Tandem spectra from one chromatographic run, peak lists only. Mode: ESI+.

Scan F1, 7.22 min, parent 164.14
[72.9377, 23], [90.9481, 10], [113.9639, 88],
[131.9743, 28], [164.1433, 100]

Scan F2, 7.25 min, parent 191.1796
[55.0549, 10], [57.0705, 6], [67.0548, 4],
[69.0705, 40], [79.0547, 7], [81.0704, 18],
[83.0860, 24], [93.0703, 32], [95.0859, 86],
[96.0893, 5], [97.1017, 13], [105.0702, 5],
[107.0858, 57], [108.0891, 6], [109.1014, 54],
[119.0858, 4], [121.1013, 90], [122.1045, 6],
[123.1172, 6], [133.1011, 8], [135.1168, 84],
[136.1201, 6], [145.1012, 4], [149.1326, 23],
[163.0277, 4], [173.1328, 4], [191.1794, 100]

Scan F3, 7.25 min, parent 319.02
[95.0855, 4], [118.0416, 4], [182.9955, 6],
[192.9790, 9], [210.9900, 100], [211.9924, 6],
[224.9697, 4], [229.0003, 9], [234.0064, 11]

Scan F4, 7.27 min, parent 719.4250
[94.0265, 1], [163.0482, 1], [301.1776, 1],
[344.2210, 1], [370.1995, 8], [371.2031, 1],
[441.2361, 18], [442.2391, 3], [663.3627, 1],
[719.4244, 100]

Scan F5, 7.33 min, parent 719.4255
[94.0269, 2], [163.0479, 1], [370.1996, 8],
[371.2021, 1], [441.2363, 23], [442.2406, 3],
[719.4242, 100]

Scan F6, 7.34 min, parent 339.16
[132.9956, 15], [142.9798, 8], [144.9956, 12],
[155.0164, 10], [156.9959, 10], [159.0112, 20],
[167.0162, 13], [169.0316, 16], [171.0113, 21],
[172.9904, 21], [173.0269, 16], [174.9902, 10],
[175.9935, 6], [176.9854, 49], [181.0317, 11],
[183.0470, 11], [184.9913, 9], [185.0271, 15],
[187.0061, 35], [187.0419, 6], [188.9859, 7],
[189.0057, 20], [190.0090, 9], [191.0010, 100],
[192.0029, 6], [195.0475, 6], [199.0078, 7],
[201.0216, 19], [203.0013, 14], [205.0167, 27],
[211.0065, 6], [213.0219, 12], [217.0166, 9],
[227.0373, 17], [231.0325, 6], [241.0531, 10]

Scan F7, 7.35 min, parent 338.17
[131.0003, 17], [140.9847, 9], [143.0003, 17],
[153.0211, 13], [155.0005, 13], [157.0158, 27],
[159.0113, 11], [165.0209, 16], [167.0367, 20],
[169.0161, 21], [169.0321, 11], [170.9953, 28],
[171.0113, 11], [171.0318, 18], [172.9904, 14],
[174.9902, 55], [176.9855, 27], [179.0364, 9],
[181.0523, 11], [182.9961, 10], [183.0317, 15],
[185.0111, 38], [187.0066, 17], [189.0058, 100],
[190.0093, 14], [191.0010, 49], [199.0266, 17],
[201.0057, 10], [201.0225, 10], [203.0216, 22],
[205.0163, 11], [211.0267, 12], [215.0214, 9],
[225.0418, 16], [227.0378, 10], [239.0584, 9]

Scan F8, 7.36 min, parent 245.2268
[55.0550, 9], [57.0707, 20], [64.0539, 14],
[67.0550, 31], [69.0706, 22], [71.0862, 10],
[79.0550, 15], [81.0706, 53], [83.0863, 12],
[91.0549, 25], [93.0705, 37], [95.0861, 61],
[97.1018, 7], [105.0704, 39], [107.0861, 35],
[109.1017, 34], [119.0860, 52], [121.1016, 50],
[123.1173, 20], [133.1015, 75], [134.1048, 6],
[135.1172, 31], [137.1328, 13], [147.1171, 67],
[148.1203, 5], [149.1328, 35], [151.1483, 6],
[161.1328, 62], [162.1361, 6], [163.1485, 34],
[175.1486, 52], [176.1525, 6], [189.1642, 31],
[190.1675, 5], [203.1800, 14], [245.2269, 100]

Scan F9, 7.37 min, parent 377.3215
[55.0549, 5], [57.0706, 19], [67.0548, 4],
[69.0705, 100], [70.0738, 8], [71.0861, 3],
[81.0704, 19], [83.0860, 26], [93.0703, 5],
[95.0859, 9], [107.0858, 7], [109.1014, 7],
[121.1012, 5], [123.1169, 4], [149.1325, 7],
[157.1011, 44], [158.1046, 9], [159.1168, 32],
[160.1201, 6], [171.1167, 8], [183.1168, 6],
[185.1325, 4], [197.1326, 5], [199.1481, 4],
[211.1481, 5], [225.1638, 4], [237.1635, 4],
[251.1792, 7], [252.1861, 10], [253.1934, 6],
[377.3206, 16]

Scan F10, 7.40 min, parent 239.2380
[55.0552, 16], [57.0708, 100], [58.0742, 4],
[67.0552, 35], [69.0708, 22], [71.0864, 62],
[81.0707, 42], [83.0863, 27], [85.1020, 28],
[89.0606, 6], [95.0863, 65], [96.0896, 3],
[97.1019, 12], [109.1019, 21], [123.1174, 4]

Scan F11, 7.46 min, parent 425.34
[67.0549, 5], [69.0705, 12], [81.0704, 23],
[83.0861, 9], [93.0703, 12], [95.0859, 47],
[97.1016, 5], [105.0702, 10], [107.0859, 25],
[109.1015, 41], [119.0858, 19], [121.1014, 31],
[123.1170, 22], [131.0853, 5], [133.1013, 26],
[135.1169, 32], [137.1325, 12], [145.1012, 6],
[147.1169, 24], [149.1326, 30], [159.1171, 8],
[161.1324, 20], [163.1481, 14], [173.1323, 6],
[175.1481, 12], [177.1638, 10], [187.1481, 12],
[189.1639, 16], [191.1795, 26], [201.1637, 8],
[203.1794, 22], [205.1588, 100], [206.1621, 11],
[215.1795, 6], [217.1953, 15], [425.3393, 13]

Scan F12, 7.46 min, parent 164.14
[72.9377, 19], [90.9481, 9], [107.0859, 2],
[113.9639, 75], [131.9743, 22], [164.1434, 100]

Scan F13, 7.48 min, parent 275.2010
[95.0860, 4], [107.0859, 4], [119.0858, 6],
[121.1013, 6], [159.1169, 11], [173.1326, 8],
[187.1482, 16], [229.1952, 100], [230.1986, 13],
[275.2005, 6]

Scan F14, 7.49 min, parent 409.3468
[69.0705, 16], [81.0704, 34], [93.0703, 17],
[95.0859, 80], [105.0702, 19], [107.0858, 41],
[109.1014, 54], [119.0858, 30], [121.1014, 46],
[123.1170, 19], [133.1012, 30], [135.0804, 50],
[135.1168, 31], [145.1012, 12], [147.1168, 31],
[149.1325, 40], [159.1168, 13], [161.1325, 27],
[163.1117, 24], [163.1481, 46], [173.1324, 11],
[175.1119, 24], [175.1481, 37], [177.1275, 22],
[177.1636, 34], [187.1481, 37], [189.1637, 35],
[191.1793, 16], [201.1640, 15], [203.1439, 14],
[203.1794, 100], [204.1828, 11], [205.1588, 32],
[229.1951, 11], [231.2104, 10], [409.3466, 18]

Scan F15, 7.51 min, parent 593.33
[81.0706, 6], [95.0862, 7], [297.1149, 15],
[297.2182, 8], [299.1312, 12], [311.1308, 6],
[431.1873, 5], [432.1959, 8], [433.2043, 12],
[434.2116, 30], [435.2189, 5], [436.2278, 14],
[445.2056, 8], [447.2203, 81], [448.2255, 17],
[449.2362, 100], [450.2390, 29], [451.2519, 96],
[452.2556, 16], [460.2301, 3], [461.2367, 3],
[462.2475, 7], [463.2518, 8], [465.2275, 27],
[467.2463, 14], [468.2568, 35], [469.2608, 26],
[482.2335, 76], [483.2361, 16], [491.2707, 65],
[492.2749, 16], [495.2405, 5], [533.2548, 31],
[534.2610, 10]

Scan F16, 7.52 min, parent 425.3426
[67.0550, 13], [69.0706, 43], [81.0705, 54],
[83.0861, 23], [93.0704, 25], [95.0860, 100],
[97.1018, 14], [105.0702, 25], [107.0860, 56],
[109.1016, 96], [111.1170, 13], [119.0859, 39],
[121.1015, 62], [123.1171, 43], [133.1015, 45],
[135.1171, 62], [137.1328, 25], [145.1013, 15],
[147.1171, 49], [149.1327, 48], [159.1172, 24],
[161.1327, 52], [163.1483, 33], [173.1327, 23],
[175.1483, 33], [177.1641, 33], [187.1480, 29],
[189.1640, 30], [191.1797, 44], [201.1641, 23],
[203.1800, 63], [205.1590, 28], [205.1954, 13],
[215.1795, 21], [217.1953, 65], [229.1951, 23]

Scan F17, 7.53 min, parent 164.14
[72.9378, 20], [90.9483, 7], [107.0860, 7],
[113.9641, 78], [121.1016, 2], [131.9745, 23],
[164.1436, 100]

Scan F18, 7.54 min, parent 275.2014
[64.0891, 5], [69.0706, 3], [95.0860, 5],
[107.0858, 4], [109.1015, 4], [119.0857, 5],
[121.1015, 8], [133.1014, 3], [159.1169, 10],
[173.1325, 8], [187.1483, 16], [229.1952, 100],
[230.1987, 14], [275.2012, 7]

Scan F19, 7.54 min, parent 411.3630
[57.0342, 18], [69.0705, 26], [81.0704, 60],
[83.0861, 16], [93.0703, 25], [95.0860, 85],
[97.1016, 12], [105.0702, 21], [107.0858, 52],
[109.1015, 62], [119.0857, 27], [121.1014, 49],
[123.1170, 34], [133.1013, 36], [135.1169, 37],
[137.1326, 16], [145.1012, 11], [147.1168, 43],
[149.1325, 64], [159.1168, 11], [161.1325, 33],
[163.1481, 68], [173.1326, 14], [175.1482, 49],
[177.1638, 100], [178.1669, 11], [187.1481, 40],
[189.1638, 49], [191.1795, 14], [201.1638, 13],
[203.1795, 61], [215.1795, 14], [217.1951, 16],
[229.1952, 10], [393.3535, 10], [411.3637, 20]

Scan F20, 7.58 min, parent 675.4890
[165.0910, 13], [246.1151, 3], [247.1228, 100],
[248.1260, 10]

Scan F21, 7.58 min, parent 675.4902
[165.0913, 13], [247.1234, 100], [248.1266, 29]

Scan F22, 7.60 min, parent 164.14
[72.9378, 21], [90.9482, 9], [107.0860, 3],
[113.9640, 79], [131.9744, 22], [147.0442, 2],
[164.1435, 100]

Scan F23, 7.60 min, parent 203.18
[55.0550, 5], [57.0705, 4], [67.0549, 6],
[69.0706, 11], [79.0547, 4], [81.0705, 21],
[83.0860, 5], [91.0548, 7], [93.0705, 11],
[95.0861, 39], [105.0703, 33], [107.0859, 26],
[109.1017, 34], [111.9688, 10], [112.9672, 7],
[119.0859, 35], [120.0889, 3], [121.1014, 18],
[123.1171, 9], [129.9790, 4], [133.1014, 55],
[135.1171, 7], [145.1010, 6], [147.1170, 68],
[148.1202, 6], [159.1171, 5], [160.1233, 5],
[161.1327, 35], [175.1480, 10], [178.9848, 2],
[203.1797, 100]

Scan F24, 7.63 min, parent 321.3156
[55.0550, 39], [57.0343, 4], [57.0707, 42],
[67.0549, 36], [69.0706, 100], [70.0741, 4],
[71.0496, 4], [71.0862, 25], [79.0548, 8],
[81.0705, 67], [83.0861, 80], [84.0895, 4],
[85.0653, 6], [85.1017, 15], [93.0703, 20],
[95.0860, 79], [96.0894, 3], [97.0652, 8],
[97.1016, 67], [99.0807, 6], [107.0860, 20],
[109.1015, 46], [111.0807, 6], [111.1172, 27],
[121.1014, 34], [123.1171, 26], [125.1324, 5],
[135.1169, 26], [137.1326, 8], [149.1326, 18],
[151.1481, 6], [163.1483, 10], [177.1644, 6],
[191.1800, 4], [303.3048, 11], [321.3156, 8]

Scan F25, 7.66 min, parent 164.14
[72.9379, 18], [81.0707, 2], [90.9484, 7],
[107.0862, 6], [113.9643, 68], [121.1018, 2],
[131.9747, 18], [147.0445, 11], [164.1438, 100]

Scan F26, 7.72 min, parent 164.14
[72.9378, 24], [90.9482, 9], [107.0859, 4],
[113.9640, 92], [119.0494, 4], [131.9744, 26],
[147.0442, 20], [164.1435, 100]

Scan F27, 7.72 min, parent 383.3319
[55.0549, 10], [63.9849, 21], [67.0548, 17],
[69.0705, 27], [81.0705, 63], [83.0862, 22],
[85.0654, 9], [93.0704, 33], [95.0860, 100],
[97.1018, 13], [105.0703, 32], [107.0860, 54],
[109.1016, 55], [119.0859, 49], [121.1015, 65],
[123.1171, 27], [133.1014, 33], [135.1169, 44],
[137.1326, 16], [145.1013, 11], [147.1171, 35],
[149.1326, 51], [159.1169, 22], [161.1325, 57],
[163.1482, 40], [173.1329, 17], [175.1482, 36],
[177.1640, 13], [187.1479, 15], [189.1640, 23],
[191.1798, 40], [201.1644, 9], [203.1795, 24],
[217.1950, 12], [365.3219, 10], [383.3319, 12]

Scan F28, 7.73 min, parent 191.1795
[55.0549, 7], [57.0705, 6], [67.0550, 4],
[69.0705, 34], [79.0549, 5], [81.0704, 14],
[83.0860, 18], [93.0703, 25], [95.0859, 78],
[96.0892, 4], [97.1016, 13], [105.0700, 3],
[107.0859, 49], [108.0890, 3], [109.1015, 43],
[110.1046, 3], [111.1169, 3], [119.0857, 4],
[121.1014, 84], [122.1047, 5], [123.1170, 10],
[131.0855, 3], [133.1013, 4], [135.0805, 4],
[135.1169, 76], [136.1204, 5], [145.1010, 4],
[147.1166, 3], [149.1325, 22], [163.1477, 3],
[173.1329, 4], [191.1795, 100]

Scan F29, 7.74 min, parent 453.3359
[69.0704, 27], [81.0703, 35], [83.0859, 14],
[93.0702, 19], [95.0858, 80], [107.0858, 45],
[109.1014, 55], [111.1170, 20], [119.0855, 51],
[121.1012, 48], [123.1167, 25], [133.1012, 52],
[135.1168, 36], [137.1321, 15], [145.1004, 14],
[147.1168, 34], [149.1321, 15], [159.1166, 17],
[161.1322, 21], [163.1482, 15], [173.1323, 15],
[175.1478, 21], [177.1636, 19], [179.1063, 23],
[187.0368, 16], [187.1481, 18], [189.1637, 22],
[191.1793, 26], [201.1638, 14], [203.1793, 100],
[204.1831, 14], [297.1855, 20], [299.2366, 17],
[315.1957, 23], [435.3250, 40], [453.3363, 48]

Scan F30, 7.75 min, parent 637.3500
[63.9500, 9], [244.0751, 5], [245.0471, 14],
[245.0833, 5], [247.0628, 4], [259.1001, 4],
[261.0784, 4], [262.0862, 14], [263.0945, 5],
[271.0740, 14], [273.0898, 8], [276.0656, 21],
[279.0888, 4], [287.0578, 7], [303.0883, 6],
[304.0970, 100], [305.1037, 33], [447.2538, 6],
[478.2386, 4], [489.2354, 10], [490.2398, 6],
[491.2461, 23], [492.2516, 5], [493.2624, 13],
[504.2668, 7], [505.2631, 13], [506.2794, 6],
[507.2780, 34], [508.2809, 8], [509.2946, 56],
[510.2979, 12], [533.2678, 15], [538.2567, 5],
[553.2832, 10], [571.2978, 5], [573.3090, 15]

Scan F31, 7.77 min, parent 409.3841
[55.0549, 14], [57.0706, 18], [64.0475, 19],
[67.0549, 14], [69.0705, 52], [81.0704, 64],
[83.0861, 43], [93.0703, 20], [95.0860, 100],
[97.1017, 19], [105.0705, 14], [107.0859, 47],
[109.1015, 88], [119.0858, 22], [121.1014, 51],
[123.1170, 49], [133.1012, 25], [135.1169, 47],
[137.1325, 31], [147.1169, 28], [149.1326, 56],
[159.1168, 12], [161.1326, 28], [163.1481, 33],
[175.1484, 18], [177.1637, 15], [189.1637, 16],
[191.1795, 35], [201.1641, 11], [203.1795, 26],
[205.1952, 11], [215.1796, 10], [217.1950, 18],
[243.2107, 11], [257.2266, 18], [409.3875, 14]

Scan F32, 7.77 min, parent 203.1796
[55.0550, 4], [57.0706, 2], [67.0549, 4],
[69.0705, 10], [79.0549, 2], [81.0704, 10],
[83.0861, 5], [91.0548, 4], [93.0704, 5],
[95.0860, 32], [96.0894, 2], [97.1013, 2],
[105.0702, 22], [107.0859, 17], [109.1015, 24],
[111.9687, 3], [112.9670, 2], [119.0858, 35],
[120.0889, 3], [121.1014, 13], [123.1170, 4],
[133.1013, 53], [134.1044, 4], [135.1170, 4],
[145.1013, 4], [147.0804, 6], [147.1169, 57],
[148.1202, 5], [159.1168, 3], [160.1231, 3],
[161.0960, 7], [161.1325, 27], [162.1356, 3],
[174.1407, 4], [175.1484, 10], [203.1796, 100]

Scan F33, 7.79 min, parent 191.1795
[55.0550, 5], [57.0707, 3], [64.0117, 7],
[67.0548, 2], [69.0705, 20], [79.0548, 3],
[81.0704, 9], [83.0861, 13], [93.0703, 16],
[95.0860, 59], [96.0895, 4], [97.1015, 8],
[107.0859, 34], [109.1015, 30], [111.1171, 3],
[121.1014, 65], [122.1046, 4], [123.1169, 5],
[133.1013, 2], [135.1169, 57], [136.1203, 4],
[149.1326, 16], [163.1474, 3], [191.1795, 100]

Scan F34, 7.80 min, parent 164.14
[72.9378, 28], [90.9482, 9], [107.0859, 3],
[113.9640, 100], [131.9744, 25], [164.1435, 96]

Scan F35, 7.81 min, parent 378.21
[57.0707, 6], [69.0706, 6], [72.9378, 3],
[81.0707, 4], [89.0598, 4], [95.0862, 5],
[107.0862, 3], [109.1017, 4], [121.1017, 5],
[165.0369, 3], [179.0516, 4], [237.0569, 6],
[243.0669, 4], [255.0673, 7], [257.0822, 5],
[331.1352, 5], [333.1516, 26], [334.1526, 4],
[335.1673, 100], [336.1695, 14], [337.1828, 56],
[338.1864, 9], [353.1778, 13], [355.1938, 39],
[356.1963, 6]

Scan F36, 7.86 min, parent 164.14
[72.9377, 28], [90.9482, 9], [113.9639, 100],
[131.9743, 24], [164.1434, 94]

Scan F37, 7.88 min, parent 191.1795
[55.0549, 4], [57.0706, 3], [64.0092, 3],
[69.0705, 19], [79.0547, 2], [81.0704, 8],
[83.0860, 11], [93.0703, 14], [95.0859, 57],
[96.0892, 3], [97.1015, 8], [107.0858, 30],
[108.0890, 2], [109.1014, 27], [110.1048, 2],
[111.1171, 3], [121.1014, 60], [122.1047, 4],
[123.1170, 6], [135.1169, 50], [136.1202, 4],
[149.1325, 13], [163.1481, 2], [191.1794, 100]

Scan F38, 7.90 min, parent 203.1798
[55.0550, 5], [57.0705, 2], [67.0550, 5],
[69.0706, 10], [79.0547, 2], [81.0705, 12],
[83.0861, 5], [91.0548, 5], [93.0704, 8],
[95.0860, 33], [96.0892, 2], [97.1014, 3],
[105.0703, 25], [107.0860, 22], [109.1016, 28],
[111.9687, 2], [119.0858, 42], [120.0894, 3],
[121.1015, 15], [123.1172, 4], [133.1014, 62],
[134.1046, 4], [135.1173, 4], [145.1012, 3],
[147.1170, 65], [148.1200, 5], [159.1170, 3],
[160.1252, 3], [161.1326, 32], [162.1359, 3],
[174.1408, 4], [175.1483, 10], [203.1797, 100]

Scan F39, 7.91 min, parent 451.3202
[55.0552, 3], [71.0500, 28], [83.0500, 42],
[98.9849, 100], [101.0604, 9], [151.0160, 9],
[199.0374, 92], [200.0408, 3]

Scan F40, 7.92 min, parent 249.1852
[55.0548, 7], [69.0703, 4], [81.0703, 4],
[83.0859, 4], [93.0701, 5], [95.0857, 14],
[97.1013, 5], [105.0699, 4], [107.0857, 11],
[109.1012, 9], [119.0855, 15], [121.1012, 8],
[133.1009, 22], [135.1165, 6], [147.1165, 18],
[149.1322, 4], [153.0908, 6], [161.1322, 9],
[167.1064, 7], [179.1061, 3], [189.1633, 3],
[202.1669, 6], [203.1791, 100], [204.1824, 15],
[221.1891, 4], [249.1844, 4]

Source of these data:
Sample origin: Euphorbiaceae
Mass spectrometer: Q-Exactive Plus
Preparation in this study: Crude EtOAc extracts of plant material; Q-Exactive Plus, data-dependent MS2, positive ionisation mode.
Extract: ethyl acetate
Setting: New Caledonia
Method: Q-Exactive Plus, ddMS2, positive mode
Material: plant crude extract
Study: New Caledonian Euphorbiaceae part1
